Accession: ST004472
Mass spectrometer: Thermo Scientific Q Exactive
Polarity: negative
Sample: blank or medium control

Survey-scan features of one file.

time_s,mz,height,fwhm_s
914,570.985,2.8e5,5
914,429.023,2.8e5,4
914,673.026,2.8e5,3
914,155.032,2.6e5,6
914,751.480,2.5e5,1
914,715.955,2.5e5,5
914,471.007,2.0e5,4
914,867.514,1.4e5,1
914,563.513,1.2e5,2
915,198.975,2.2e5,3
915,387.787,1.9e5,5
915,305.856,1.5e5,3
915,486.005,1.5e5,5
915,873.982,3.9e5,3
915,128.004,2.8e5,4
915,568.009,1.6e5,5
915,933.528,1.3e5,4
915,636.014,1.3e5,4
915,779.959,2.5e5,5
915,97.026,2.5e5,2
915,797.960,2.2e5,4
915,587.475,1.3e5,3
915,728.522,1.1e5,3
916,778.990,4.3e5,6
916,562.970,4.0e5,4
916,645.474,3.6e5,4
916,551.435,3.2e5,2
916,781.000,2.8e5,5
916,604.474,2.6e5,6
916,633.535,1.9e5,2
916,157.011,1.3e5,2
916,404.997,1.2e5,3
916,832.981,3.6e5,3
916,750.978,3.4e5,6
916,792.482,3.0e5,1
916,101.060,2.6e5,5
916,226.027,2.4e5,2
916,635.990,2.2e5,3
916,633.494,2.1e5,6
916,388.271,1.1e5,3
916,504.995,1.0e5,3
916,732.014,7.9e4,2
916,623.968,3.5e5,4
916,140.798,2.5e5,3
916,861.962,2.4e5,5
916,914.984,2.2e5,2
916,141.124,1.9e5,8
916,494.993,1.2e5,3
916,524.994,1.1e5,4
917,860.993,3.3e5,2
917,550.626,2.4e5,2
917,580.958,2.3e5,3
917,305.856,1.0e5,4
917,539.956,9.2e4,6
917,791.980,4.2e5,5
917,553.987,3.5e5,4
917,488.983,1.1e5,4
917,344.810,1.0e5,4
917,554.010,1.0e5,4
917,628.475,8.5e4,3
917,140.984,3.2e5,4
917,594.989,3.1e5,4
917,658.974,2.6e5,6
917,360.989,2.4e5,10
917,918.949,2.1e5,2
917,582.966,1.8e5,6
917,125.993,1.3e5,3
918,586.973,3.1e5,4
918,521.969,2.9e5,2
918,833.482,2.9e5,4
918,621.959,2.3e5,2
918,697.955,1.6e5,4
918,762.960,3.8e5,5
918,261.978,2.9e5,16
918,100.009,2.0e5,2
918,374.004,1.9e5,2
918,740.976,1.9e5,2
918,265.016,2.7e5,4
918,418.324,2.5e5,4
918,375.178,2.1e5,3
918,545.971,2.0e5,3
918,366.964,1.8e5,6
918,448.967,9.5e4,6
918,508.963,7.9e4,6
919,144.024,3.1e5,6
919,664.970,2.5e5,2
919,672.969,2.3e5,2
919,754.945,1.6e5,2
919,530.970,8.4e4,4
919,590.938,1.4e5,2
919,504.970,1.3e5,7
919,103.040,5.0e4,8
919,307.997,3.4e5,5
919,670.906,2.0e5,6
919,541.965,1.8e5,3
919,472.003,1.8e5,5
919,480.967,1.7e5,4
919,822.978,1.4e5,6
919,576.973,1.4e5,3
919,119.035,1.4e5,8
